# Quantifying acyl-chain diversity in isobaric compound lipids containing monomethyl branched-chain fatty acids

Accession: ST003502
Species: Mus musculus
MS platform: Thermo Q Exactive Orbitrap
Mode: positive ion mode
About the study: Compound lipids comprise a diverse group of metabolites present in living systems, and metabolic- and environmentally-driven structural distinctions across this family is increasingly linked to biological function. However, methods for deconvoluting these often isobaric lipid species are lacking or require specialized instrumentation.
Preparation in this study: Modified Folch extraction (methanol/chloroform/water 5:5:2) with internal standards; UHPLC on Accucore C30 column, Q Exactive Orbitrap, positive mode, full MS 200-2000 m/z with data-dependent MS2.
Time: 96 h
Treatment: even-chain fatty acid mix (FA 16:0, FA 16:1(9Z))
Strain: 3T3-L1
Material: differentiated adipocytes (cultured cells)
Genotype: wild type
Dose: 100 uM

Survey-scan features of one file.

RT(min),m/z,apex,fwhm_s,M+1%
30.10,824.7680,2.5e6,2,49
30.10,836.7688,1.9e6,2,54
30.10,818.7230,1.7e6,2,56
30.10,834.7539,1.6e6,2,59
30.10,876.8006,1.6e6,2,57
30.10,846.7539,1.5e6,2,55
30.10,808.7382,1.3e6,2,56
30.10,794.7224,1.3e6,2,55
30.10,806.7228,1.0e6,2,52
30.10,862.7854,9.7e5,2,67
30.10,792.7070,9.6e5,2,50
30.10,874.7853,8.1e5,2,75
30.10,810.7529,7.8e5,2,50
30.10,864.7998,7.4e5,2,57
30.10,796.7374,7.2e5,2,48
30.10,832.7385,6.0e5,2,55
30.10,890.8161,4.8e5,2,58
30.10,860.7696,4.4e5,2,53
30.10,904.8326,4.1e5,2,52
30.10,892.8320,3.9e5,2,-
30.13,818.7230,6.0e5,5,-
30.17,846.7544,7.1e5,5,-
30.18,950.9103,5.0e5,7,62
30.28,848.7695,2.0e6,2,-
30.28,821.7420,1.1e6,2,-
30.28,806.7231,4.7e5,2,-
30.28,792.7071,4.3e5,2,57
30.28,834.7540,8.1e5,2,-
30.28,809.7418,4.2e5,2,-
30.32,822.7535,3.1e6,2,52
30.32,850.7843,2.4e6,2,58
30.32,820.7384,2.2e6,2,-
30.32,824.7683,1.9e6,1,46
30.32,849.7729,1.3e6,2,-
30.32,836.7689,1.2e6,2,54
30.32,876.8005,1.2e6,1,62
30.32,818.7228,8.7e5,2,57
30.32,808.7380,8.5e5,2,-
30.32,846.7536,8.2e5,2,60
30.32,878.8152,7.1e5,2,48
30.32,794.7221,7.0e5,2,62
30.32,862.7849,6.9e5,2,60
30.32,874.7854,5.5e5,2,68
30.32,864.7999,5.4e5,2,69
30.32,810.7531,5.3e5,2,48
30.32,835.7572,5.0e5,2,-
30.32,796.7372,4.8e5,2,45
30.32,904.8314,3.8e5,2,-
30.40,990.9419,8.5e5,9,63
30.43,822.7536,4.0e6,3,56
30.43,850.7844,3.5e6,2,54
30.43,848.7694,3.0e6,3,58
30.43,820.7384,2.9e6,3,57
30.43,824.7681,2.6e6,3,50
30.43,836.7692,1.7e6,3,52
30.43,876.8006,1.6e6,3,62
30.43,834.7538,1.1e6,3,62
30.43,808.7380,1.1e6,3,54
30.43,846.7538,1.1e6,4,64
30.43,818.7228,1.0e6,3,62
30.43,878.8149,9.4e5,4,50
30.43,862.7851,8.9e5,4,63
30.43,794.7221,8.8e5,4,56
30.43,864.7998,8.1e5,3,52
30.43,810.7534,7.7e5,2,42
30.43,874.7854,7.2e5,3,62
30.43,796.7374,6.7e5,4,41
30.43,792.7068,6.0e5,3,60
30.43,904.8318,5.3e5,2,50
30.43,890.8160,4.6e5,6,-
30.43,906.8468,3.9e5,4,57
30.43,832.7385,3.9e5,2,60
30.44,806.7227,6.4e5,5,57
30.47,892.8311,4.1e5,4,-
30.58,821.7417,1.4e6,2,-
30.58,818.7227,9.0e5,2,-
30.58,862.7852,7.2e5,2,-
30.58,837.7727,6.3e5,2,-
30.58,806.7226,5.7e5,2,57
30.58,792.7069,5.4e5,2,58
30.61,1332.2529,3.8e5,7,-
30.63,846.7538,9.6e5,2,-
30.63,792.7067,5.3e5,2,-
30.67,822.7532,4.0e6,2,57
30.67,850.7840,3.4e6,2,53
30.67,848.7689,2.9e6,2,58
30.67,820.7378,2.9e6,2,56
30.67,824.7679,2.4e6,2,51
30.67,836.7687,1.5e6,2,64
30.67,876.8003,1.5e6,2,63
30.67,834.7536,1.2e6,2,55
30.67,808.7378,1.1e6,2,52
30.67,846.7535,1.0e6,2,67
30.67,818.7224,1.0e6,2,62
30.67,794.7222,9.1e5,2,51
30.67,878.8141,8.8e5,2,51
30.67,862.7848,8.7e5,2,62
30.67,864.7994,8.6e5,2,51
30.67,874.7850,7.3e5,2,60
30.67,810.7527,6.9e5,2,54
